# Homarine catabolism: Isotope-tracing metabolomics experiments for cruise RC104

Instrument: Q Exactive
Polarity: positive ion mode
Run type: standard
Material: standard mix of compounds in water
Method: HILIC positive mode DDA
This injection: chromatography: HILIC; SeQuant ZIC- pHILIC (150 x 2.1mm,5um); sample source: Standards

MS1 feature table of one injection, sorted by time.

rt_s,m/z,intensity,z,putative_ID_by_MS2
725,98.060,6.0e4,-,
726,73.532,8.4e4,-,
726,225.072,8.1e4,-,
728,123.032,5.0e4,-,
729,141.000,7.9e4,-,
731,87.045,1.6e6,1,
731,176.055,7.1e5,1,
731,221.113,2.6e5,1,
731,158.045,2.5e5,1,
731,146.106,7.6e4,-,
731,239.051,5.9e4,-,
731,156.991,5.7e4,-,
731,95.546,4.6e4,-,
731,112.040,4.0e4,-,
732,84.045,5.5e4,-,
732,76.040,3.7e4,-,
733,123.049,5.9e4,-,
733,145.662,4.3e4,-,
733,146.574,4.2e4,-,
734,146.117,2.2e7,1,
736,147.121,1.7e6,1,
736,664.116,5.2e4,-,
738,64.016,7.9e4,-,
738,235.056,3.9e4,-,
740,165.068,1.4e6,-,
740,560.079,5.4e4,1,
741,167.068,1.0e5,-,
741,123.055,6.9e4,-,
741,158.165,3.9e4,-,
741,115.059,3.7e4,-,
742,437.996,4.7e4,-,
749,140.011,4.4e4,-,
749,277.043,3.9e4,-,
751,173.021,1.4e5,-,
751,98.985,1.3e5,-,
752,84.012,6.5e4,-,
754,608.089,1.5e5,1,
754,625.115,9.4e4,1,
754,124.006,7.7e4,-,
754,630.058,4.7e4,1,
755,170.012,3.4e5,1,
756,274.034,6.8e4,1,
759,187.038,3.6e4,-,
759,115.060,3.4e4,-,
760,95.044,3.5e5,-,
766,239.069,9.6e4,1,
766,95.050,3.4e4,-,
767,360.150,1.2e5,1,
768,406.119,5.7e4,1,
770,94.029,3.5e4,-,
773,213.087,1.5e5,-,
773,288.029,1.1e5,-,
773,264.975,3.6e4,-,
774,168.029,1.4e6,1,
774,163.050,6.6e4,-,
780,123.049,4.0e4,-,
781,217.106,5.1e4,-,
784,308.028,4.2e4,-,
786,146.117,6.0e5,1,
786,118.086,3.4e5,-,
786,143.081,2.7e5,-,
786,132.102,2.4e5,-,
786,135.047,2.0e5,-,
786,138.055,1.4e5,-,
786,150.077,5.9e4,-,
786,87.045,4.7e4,-,
786,112.051,4.3e4,-,
786,105.070,3.5e4,-,
786,126.066,3.4e4,-,
788,97.029,7.0e4,-,
791,240.022,5.3e4,-,
792,278.063,7.8e4,-,
792,261.037,5.5e4,-,
792,98.985,5.2e4,-,
793,70.066,1.9e5,-,
796,165.064,1.1e5,-,
798,122.547,1.4e5,-,
799,115.059,3.5e4,-,
800,140.004,5.4e4,-,
800,491.032,4.6e4,1,
806,73.532,8.4e4,-,
809,589.032,4.2e4,1,
809,95.050,3.7e4,-,
810,584.089,2.1e5,1,C15H28N3O17P2+
811,405.009,5.9e4,-,
817,320.021,4.7e4,-,
819,292.984,1.1e5,-,
819,294.981,4.9e4,-,
821,82.538,9.6e4,-,
821,95.050,3.4e4,-,
823,84.012,6.2e4,-,
823,178.159,4.3e4,-,
832,152.057,3.6e4,-,
834,364.065,2.0e5,1,
835,165.064,9.5e4,-,
835,278.063,6.7e4,-,
836,225.016,5.0e4,-,
836,127.039,5.0e4,-,
838,98.985,3.9e4,-,
839,103.051,6.1e4,-,
